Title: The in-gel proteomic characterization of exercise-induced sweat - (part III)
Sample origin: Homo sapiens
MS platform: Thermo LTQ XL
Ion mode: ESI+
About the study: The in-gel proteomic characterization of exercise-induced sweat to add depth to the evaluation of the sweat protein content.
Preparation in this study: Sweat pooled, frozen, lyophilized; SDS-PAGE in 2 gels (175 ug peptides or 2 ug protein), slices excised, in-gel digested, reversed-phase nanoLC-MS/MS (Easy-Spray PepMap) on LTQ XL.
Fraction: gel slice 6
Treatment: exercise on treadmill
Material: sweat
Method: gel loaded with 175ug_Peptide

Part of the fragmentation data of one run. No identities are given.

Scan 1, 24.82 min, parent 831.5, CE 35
MZ	Rel. Int.
362.2	16
475.4	8
509.4	6
514.1	6
532.3	42
566.5	5
631.5	30
649.5	6
667.4	8
685.4	6
716.6	9
744.1	5
776.9	6
782.9	6
785.1	6
786.0	8
795.6	7
799.4	6
800.4	6
811.1	7
812.3	13
813.4	100

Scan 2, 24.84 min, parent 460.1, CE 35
MZ	Rel. Int.
185.1	8
230.0	34
276.1	27
282.1	10
300.0	20
317.2	9
332.0	17
345.1	8
365.9	7
369.1	13
373.1	40
391.2	56
416.1	17
424.1	13
424.9	12
427.9	9
431.2	10
432.1	18
441.3	23
442.1	100
443.1	30
450.8	8

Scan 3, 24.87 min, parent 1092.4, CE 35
MZ	Rel. Int.
358.2	45
456.2	19
473.3	65
505.2	30
588.3	25
618.2	20
620.2	20
717.2	29
731.3	20
735.1	34
748.3	47
760.4	19
814.3	28
831.6	33
832.3	62
849.3	63
861.5	55
1001.4	92
1057.5	33
1073.6	21
1074.4	92
1075.4	100

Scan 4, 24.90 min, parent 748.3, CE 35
MZ	Rel. Int.
244.1	20
276.1	10
341.2	17
358.2	27
391.1	14
403.0	28
456.3	14
460.2	10
473.3	100
474.2	9
477.2	10
487.1	13
488.2	11
502.0	33
505.2	51
585.2	8
602.2	9
657.3	10
713.3	16
729.7	15
730.5	62
731.3	88

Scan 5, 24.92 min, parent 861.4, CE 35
MZ	Rel. Int.
341.3	26
358.1	45
456.3	18
458.3	16
473.3	100
487.3	16
504.4	16
505.3	18
529.3	18
571.4	20
573.3	18
583.2	17
588.4	41
590.2	15
600.5	26
601.3	62
618.2	87
770.4	40
826.4	41
842.6	40
843.5	71
844.4	69

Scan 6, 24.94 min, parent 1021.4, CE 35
MZ	Rel. Int.
358.2	3
473.3	6
748.3	3
778.3	5
930.4	6
986.5	4
1003.4	21
1004.4	100

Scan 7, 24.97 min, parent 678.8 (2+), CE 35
MZ	Rel. Int.
244.1	13
265.0	10
318.0	16
358.2	12
473.3	22
511.3	15
546.9	46
588.3	30
591.2	19
597.4	16
609.2	12
633.3	15
660.1	19
661.1	31
669.8	26
748.3	100
861.4	75
884.4	13
999.3	15
1021.5	64
1092.5	99
1113.3	16

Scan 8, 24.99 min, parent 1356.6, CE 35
MZ	Rel. Int.
473.2	16
588.3	12
731.2	7
735.3	6
748.3	18
866.4	8
884.3	7
981.5	9
999.3	18
1004.4	11
1021.3	15
1078.4	13
1092.7	18
1095.3	18
1096.3	18
1113.4	23
1265.6	31
1312.6	11
1320.6	14
1321.7	16
1338.4	100
1339.5	44

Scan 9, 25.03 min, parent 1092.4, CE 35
MZ	Rel. Int.
341.2	18
358.2	50
473.3	70
505.3	31
588.4	31
618.2	32
620.1	21
717.2	30
731.4	23
735.3	20
748.3	47
814.3	37
831.5	26
832.3	77
849.2	62
861.4	60
983.3	18
1001.5	78
1057.4	46
1073.5	22
1074.4	94
1075.4	100

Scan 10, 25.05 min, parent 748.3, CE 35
MZ	Rel. Int.
244.2	18
272.1	8
341.2	14
358.2	28
391.0	12
403.0	54
456.2	13
460.2	10
473.3	94
474.2	17
477.3	9
487.1	15
488.1	10
502.1	54
503.2	10
505.2	44
585.2	8
657.3	10
713.3	16
726.0	8
730.2	58
731.3	100

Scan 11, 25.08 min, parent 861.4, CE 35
MZ	Rel. Int.
341.2	26
358.1	50
391.2	14
456.3	21
458.2	17
473.2	85
504.2	14
505.2	24
529.2	22
571.3	18
583.3	17
588.3	42
600.2	26
601.2	71
618.3	95
715.3	18
748.5	17
770.4	35
826.4	47
842.5	37
843.4	100
844.4	58

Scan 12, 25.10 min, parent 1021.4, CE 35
MZ	Rel. Int.
358.2	3
473.3	6
748.4	3
778.4	4
930.4	6
986.5	4
1002.6	3
1003.5	22
1004.4	100

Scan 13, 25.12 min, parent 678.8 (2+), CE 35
MZ	Rel. Int.
318.1	9
358.3	16
473.3	20
511.2	11
546.8	45
588.3	25
591.3	17
597.3	9
609.1	12
660.1	20
661.1	27
669.3	13
670.0	21
748.3	100
861.4	75
884.3	12
981.4	11
999.2	14
1021.4	54
1092.4	87
1095.4	9
1113.3	13

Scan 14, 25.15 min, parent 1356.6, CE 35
MZ	Rel. Int.
473.2	19
588.4	12
748.4	26
861.4	21
884.3	14
981.4	21
999.3	30
1004.4	18
1021.5	17
1077.8	13
1078.5	15
1092.5	32
1095.2	19
1096.3	24
1113.5	23
1265.5	41
1312.5	12
1320.5	13
1321.5	26
1337.9	24
1338.6	100
1339.5	35

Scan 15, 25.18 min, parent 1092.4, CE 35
MZ	Rel. Int.
358.3	40
456.3	19
473.2	69
505.3	30
588.4	25
618.1	20
689.2	18
717.3	30
731.3	23
735.2	19
748.4	43
760.3	18
814.4	26
831.3	29
832.3	73
849.2	59
861.5	55
1001.6	84
1057.5	44
1073.7	19
1074.4	97
1075.4	100

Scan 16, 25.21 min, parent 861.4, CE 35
MZ	Rel. Int.
274.1	15
341.2	28
358.3	44
456.2	22
458.0	16
473.2	100
504.3	17
505.3	17
529.2	26
571.4	22
573.2	19
583.3	15
588.3	46
600.4	30
601.2	65
618.1	91
748.4	15
770.4	47
826.4	40
842.9	78
843.6	41
844.5	59

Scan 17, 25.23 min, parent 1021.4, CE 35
MZ	Rel. Int.
358.3	4
473.2	6
778.3	5
930.4	8
986.4	5
1002.7	4
1003.8	41
1004.5	100

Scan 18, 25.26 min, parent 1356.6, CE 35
MZ	Rel. Int.
473.3	21
588.2	12
748.2	22
861.5	11
884.3	11
981.4	13
999.1	20
1004.4	14
1021.6	16
1077.5	8
1078.4	21
1092.4	31
1095.3	19
1096.4	18
1113.5	26
1265.6	25
1312.6	13
1320.5	10
1321.5	18
1337.7	12
1338.6	100
1339.7	40

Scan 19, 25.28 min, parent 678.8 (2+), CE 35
MZ	Rel. Int.
244.1	11
247.1	11
265.1	12
318.2	12
358.1	15
473.2	22
511.3	12
546.7	44
588.3	34
591.2	14
597.3	13
609.2	15
660.1	23
661.0	39
669.7	43
748.3	100
861.5	69
999.3	14
1004.3	14
1021.4	65
1092.5	85
1113.4	16

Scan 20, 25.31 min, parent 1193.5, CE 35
MZ	Rel. Int.
358.3	18
473.4	45
588.3	28
664.2	24
731.5	16
748.2	30
836.3	37
861.6	25
915.1	26
932.3	35
933.3	71
950.5	31
1004.4	31
1021.5	55
1084.2	15
1102.5	61
1149.5	96
1157.3	15
1158.6	22
1174.9	35
1175.6	100
1176.6	69

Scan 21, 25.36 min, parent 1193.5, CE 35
MZ	Rel. Int.
358.3	20
473.4	45
505.2	20
588.4	36
664.2	17
748.4	31
778.2	23
818.2	24
836.2	21
861.3	25
915.4	19
932.3	33
933.3	68
950.3	36
1004.6	43
1021.5	58
1102.5	72
1149.5	92
1158.5	18
1174.9	21
1175.5	100
1176.6	79

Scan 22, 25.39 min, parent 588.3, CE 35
MZ	Rel. Int.
226.1	11
244.2	45
296.1	4
341.3	18
358.2	37
425.2	5
442.2	6
456.2	13
473.3	100
494.0	8
509.3	5
542.6	7
552.3	6
553.3	12
558.4	4
560.6	4
569.8	36
570.5	27
571.3	36
577.9	4
578.7	13
579.5	7

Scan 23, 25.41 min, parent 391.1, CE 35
MZ	Rel. Int.
241.1	5
258.0	15
258.9	18
275.3	19
276.1	75
282.0	13
284.1	5
300.1	64
328.0	28
329.0	4
346.2	10
347.2	8
355.0	9
356.0	28
362.2	4
363.1	6
372.2	16
373.1	100
374.1	66
381.3	5
382.0	6
390.7	4

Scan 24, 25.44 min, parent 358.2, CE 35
MZ	Rel. Int.
130.1	6
147.1	14
244.1	9
296.2	4
313.3	3
322.2	11
339.3	3
340.2	22
341.2	100

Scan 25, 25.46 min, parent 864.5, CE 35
MZ	Rel. Int.
410.2	3
664.5	5
690.4	5
708.5	69
760.5	4
802.4	8
803.8	9
804.6	42
820.5	29
828.5	6
834.6	4
846.5	100
847.6	8

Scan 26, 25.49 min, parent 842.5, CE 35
MZ	Rel. Int.
254.1	7
255.2	14
272.1	18
320.1	7
353.1	10
368.2	6
385.3	10
422.2	8
436.1	49
454.2	21
472.3	14
535.2	31
553.3	27
571.4	15
672.5	8
780.5	11
798.6	78
807.6	7
812.5	25
823.9	9
824.6	100
825.5	19

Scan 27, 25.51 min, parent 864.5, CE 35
MZ	Rel. Int.
410.3	3
664.4	6
690.4	5
708.5	65
760.6	3
802.6	7
803.8	5
804.5	43
820.5	27
828.6	5
834.5	5
846.5	100
847.5	7

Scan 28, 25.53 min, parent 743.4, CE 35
MZ	Rel. Int.
255.2	18
272.3	8
320.1	10
337.0	10
436.0	11
454.2	9
472.4	5
628.8	5
681.4	6
697.2	8
698.3	6
699.5	37
706.9	5
707.9	5
712.0	5
713.6	7
721.0	14
721.9	5
724.7	11
725.6	100
732.7	5
733.7	9

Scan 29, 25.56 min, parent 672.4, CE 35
MZ	Rel. Int.
255.2	28
270.0	9
272.3	12
368.1	4
383.2	6
385.2	3
454.3	3
472.4	4
557.8	6
578.8	3
593.4	4
610.4	6
626.5	4
628.4	100
636.1	6
637.4	7
642.4	7
649.9	4
653.5	10
654.3	41
655.3	24
663.0	17

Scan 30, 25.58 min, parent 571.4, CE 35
MZ	Rel. Int.
212.2	8
255.1	48
272.2	15
341.3	7
354.3	6
368.2	9
385.3	7
454.4	6
456.5	9
525.0	5
525.9	8
527.0	6
528.0	6
535.3	14
536.3	7
540.0	5
541.3	19
552.7	32
553.4	100
554.3	28
561.9	10
562.9	5

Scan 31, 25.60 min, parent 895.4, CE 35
MZ	Rel. Int.
761.2	5
777.4	7
790.7	7
791.5	43
804.3	4
807.2	4
821.4	6
833.4	7
834.4	3
835.5	6
850.8	26
851.5	100
865.4	4
876.4	9
877.3	21

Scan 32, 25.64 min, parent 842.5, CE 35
MZ	Rel. Int.
254.2	6
255.2	16
272.1	17
353.1	10
385.3	8
422.2	6
435.6	6
436.2	42
454.2	21
472.3	13
535.2	29
553.3	25
571.4	13
672.5	7
780.5	10
798.5	79
800.4	7
806.6	7
812.6	22
823.8	9
824.5	100
825.5	18

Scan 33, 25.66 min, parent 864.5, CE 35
MZ	Rel. Int.
410.4	3
664.5	5
690.4	5
708.5	67
760.6	3
786.3	4
802.6	6
804.5	47
820.5	29
828.7	5
834.5	4
846.5	100
847.5	7

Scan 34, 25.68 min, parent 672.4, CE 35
MZ	Rel. Int.
255.2	31
270.1	6
272.3	13
383.1	6
385.3	7
472.3	7
557.8	9
610.0	6
625.7	6
626.6	7
628.4	100
635.7	12
637.3	6
638.5	6
642.3	7
650.0	17
651.8	5
653.2	7
653.8	23
654.6	52
655.5	16
662.8	18

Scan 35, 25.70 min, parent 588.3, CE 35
MZ	Rel. Int.
226.1	12
244.1	48
340.6	8
341.3	18
358.2	43
425.1	6
441.9	7
456.2	13
473.3	100
474.1	16
494.0	11
535.3	6
543.1	8
544.1	7
552.0	13
553.2	17
559.6	5
569.3	23
570.1	68
571.1	57
578.6	8
579.6	11

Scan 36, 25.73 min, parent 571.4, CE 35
MZ	Rel. Int.
212.1	5
255.1	28
272.3	9
341.2	4
368.3	6
456.2	13
457.1	4
473.4	4
477.1	5
478.0	5
525.0	6
525.9	4
526.8	4
535.2	12
536.3	6
539.9	4
541.5	8
551.5	3
552.3	7
553.3	100
554.5	14
561.9	9

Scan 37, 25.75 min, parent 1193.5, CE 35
MZ	Rel. Int.
473.2	34
588.4	16
664.2	16
731.5	14
748.5	21
818.4	18
836.2	19
861.6	31
914.1	16
915.3	14
932.4	23
933.2	40
950.3	30
1004.5	35
1021.5	25
1102.5	36
1131.5	15
1149.6	58
1158.4	21
1174.7	20
1175.4	100
1176.7	48

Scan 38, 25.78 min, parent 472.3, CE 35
MZ	Rel. Int.
140.1	7
158.2	11
175.0	17
212.1	13
254.4	16
255.1	100
272.2	39
280.2	5
385.1	4
393.3	4
426.3	5
436.2	6
437.3	4
439.9	3
442.2	23
444.1	3
449.9	3
453.9	29
454.5	18
455.2	15
462.7	7
463.4	4

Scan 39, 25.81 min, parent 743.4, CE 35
MZ	Rel. Int.
255.2	19
272.2	10
320.3	10
337.0	13
436.2	15
472.3	7
628.7	10
664.4	8
681.3	8
697.6	10
698.5	7
699.5	46
707.6	7
712.1	7
713.5	12
720.7	16
721.5	14
723.9	8
724.8	25
725.5	100
726.5	15
733.2	10

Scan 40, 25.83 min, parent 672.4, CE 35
MZ	Rel. Int.
255.2	32
270.1	6
272.2	9
385.1	8
557.8	9
610.4	7
625.8	9
626.6	7
627.4	7
628.4	100
630.4	5
636.2	12
637.3	7
642.0	5
642.6	7
650.5	9
653.0	6
653.7	25
654.5	57
655.5	25
662.7	15
663.4	9

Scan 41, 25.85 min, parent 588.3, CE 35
MZ	Rel. Int.
226.1	14
244.2	54
341.3	18
358.2	36
442.1	10
456.4	9
473.2	92
474.1	19
493.9	14
495.0	9
527.4	10
535.1	10
544.0	9
551.9	9
553.2	17
557.1	7
566.1	8
569.0	7
570.0	100
571.2	54
577.8	7
578.9	22

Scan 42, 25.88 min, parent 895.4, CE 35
MZ	Rel. Int.
777.5	6
780.7	4
790.8	7
791.4	29
807.4	6
821.3	7
833.3	4
835.4	7
848.5	3
851.4	100
859.3	3
864.3	3
876.1	8
876.9	10
877.5	15

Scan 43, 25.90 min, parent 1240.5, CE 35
MZ	Rel. Int.
473.4	13
848.9	5
865.3	6
866.6	8
905.3	8
934.3	6
961.7	6
976.4	8
979.4	8
980.4	9
997.3	7
1059.5	5
1134.6	6
1151.7	6
1177.9	6
1195.7	7
1196.6	9
1204.5	12
1205.4	9
1212.7	8
1222.5	100
1223.5	11

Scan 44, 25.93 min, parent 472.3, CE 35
MZ	Rel. Int.
140.2	8
158.1	10
175.1	19
212.0	13
254.1	9
255.1	100
272.2	39
280.3	7
378.9	5
393.3	3
426.1	4
428.1	5
436.2	6
437.2	6
439.9	3
442.3	21
444.5	3
453.3	7
454.3	41
455.3	15
462.9	8

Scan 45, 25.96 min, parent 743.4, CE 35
MZ	Rel. Int.
255.2	20
272.2	12
320.2	20
337.1	10
436.2	14
454.2	12
628.9	11
664.4	8
689.4	9
698.4	8
699.5	52
706.8	9
707.6	7
711.8	14
713.3	15
720.9	27
724.1	14
725.0	54
725.6	100
726.5	19
732.9	8
733.6	9

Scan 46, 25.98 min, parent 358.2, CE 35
MZ	Rel. Int.
130.1	6
147.1	11
244.1	7
313.3	4
322.1	9
339.7	15
341.1	100

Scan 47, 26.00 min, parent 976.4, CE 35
MZ	Rel. Int.
358.3	16
473.3	13
602.2	8
603.1	8
619.8	12
670.5	9
715.3	9
716.3	15
733.3	22
861.8	20
916.6	9
923.7	9
931.5	8
932.3	8
939.1	11
939.8	27
940.4	25
942.6	13
948.1	9
956.4	18
958.2	100
959.5	35

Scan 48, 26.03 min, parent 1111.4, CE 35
MZ	Rel. Int.
358.2	25
473.3	40
513.3	43
588.2	14
637.3	16
754.2	13
755.5	13
767.4	17
833.1	19
850.0	23
851.3	41
868.1	35
880.4	39
1001.4	37
1020.5	31
1066.2	22
1075.1	22
1076.3	30
1091.1	27
1093.0	100
1093.8	49
1094.6	47

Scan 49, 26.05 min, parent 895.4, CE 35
MZ	Rel. Int.
761.4	6
773.2	4
777.4	9
780.4	6
781.3	7
790.3	8
791.4	47
799.4	6
804.4	10
805.4	6
807.4	7
821.5	5
833.3	9
834.4	7
835.3	12
848.5	5
850.8	30
851.5	100
859.3	16
875.2	6
876.2	21
877.4	84

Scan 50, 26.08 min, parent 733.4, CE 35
MZ	Rel. Int.
226.2	11
234.1	4
244.2	46
245.1	27
262.1	49
318.0	4
342.1	9
357.3	17
359.2	18
360.1	8
377.1	100
462.1	15
472.3	12
473.2	4
490.2	28
619.4	3
698.3	6
715.7	16
716.5	55

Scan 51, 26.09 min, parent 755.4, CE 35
MZ	Rel. Int.
379.3	5
399.1	31
512.3	10
530.3	4
609.5	5
610.5	10
627.3	100
737.5	14
738.4	34

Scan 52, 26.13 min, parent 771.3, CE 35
MZ	Rel. Int.
414.1	4
475.2	7
493.2	26
500.2	26
528.1	41
625.3	6
626.4	6
643.3	57
735.8	7
736.5	13
737.4	5
752.8	7
753.6	35
754.4	100

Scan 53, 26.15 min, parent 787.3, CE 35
MZ	Rel. Int.
431.1	11
481.2	9
491.3	14
525.1	22
526.2	9
543.4	14
544.2	49
644.3	10
672.3	12
673.3	8
690.3	9
734.5	9
735.3	10
741.8	9
742.4	31
743.4	9
751.6	20
752.4	30
753.3	10
768.3	23
769.3	100
770.3	55

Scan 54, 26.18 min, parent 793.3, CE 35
MZ	Rel. Int.
471.3	8
515.2	21
758.5	5
759.4	3
774.5	4
775.7	24
776.4	100

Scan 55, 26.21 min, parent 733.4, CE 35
MZ	Rel. Int.
226.2	11
234.1	6
244.1	50
245.1	30
262.1	55
318.2	4
342.0	12
357.3	18
359.2	24
360.2	9
376.5	9
377.1	100
462.3	18
472.2	12
473.2	5
490.2	29
587.3	4
619.4	3
698.4	7
715.7	17
716.5	62

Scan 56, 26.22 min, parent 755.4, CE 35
MZ	Rel. Int.
379.3	6
399.2	32
512.2	11
530.4	4
609.3	5
610.3	10
627.4	100
737.4	12
738.4	38

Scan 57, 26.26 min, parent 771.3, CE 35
MZ	Rel. Int.
343.1	3
475.2	6
493.2	24
500.2	27
528.2	39
625.2	5
626.3	6
643.3	54
735.7	3
736.4	14
737.5	5
753.2	32
754.3	100

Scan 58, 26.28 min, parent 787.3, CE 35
MZ	Rel. Int.
431.1	12
481.2	9
491.3	15
509.2	9
525.2	23
526.2	10
543.5	16
544.2	56
644.4	10
655.4	9
672.2	16
673.3	9
690.3	11
735.4	12
742.2	49
743.3	10
751.6	20
752.4	37
753.4	9
768.5	34
769.3	100
770.3	57

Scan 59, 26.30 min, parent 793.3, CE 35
MZ	Rel. Int.
471.3	7
515.2	20
758.4	4
759.3	3
774.3	3
775.5	14
776.4	100

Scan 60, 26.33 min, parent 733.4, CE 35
MZ	Rel. Int.
226.1	11
234.1	5
244.2	47
245.1	27
262.1	49
318.0	4
342.1	11
357.3	17
359.2	20
360.1	8
377.1	100
462.2	16
472.3	11
473.2	5
490.1	29
587.3	3
619.3	4
698.3	8
715.7	15
716.4	55

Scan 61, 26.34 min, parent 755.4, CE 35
MZ	Rel. Int.
379.3	5
399.1	30
512.3	9
530.3	4
609.3	4
610.3	10
627.4	100
737.6	12
738.4	33

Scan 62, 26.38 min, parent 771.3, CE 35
MZ	Rel. Int.
414.1	3
475.2	6
493.3	25
500.2	29
511.2	3
528.1	43
546.3	3
625.4	5
626.3	7
643.3	60
735.6	3
736.4	18
737.5	6
752.7	7
753.6	43
754.4	100

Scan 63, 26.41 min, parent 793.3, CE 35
MZ	Rel. Int.
471.2	8
515.2	23
758.5	5
759.4	4
774.5	4
775.8	31
776.4	100
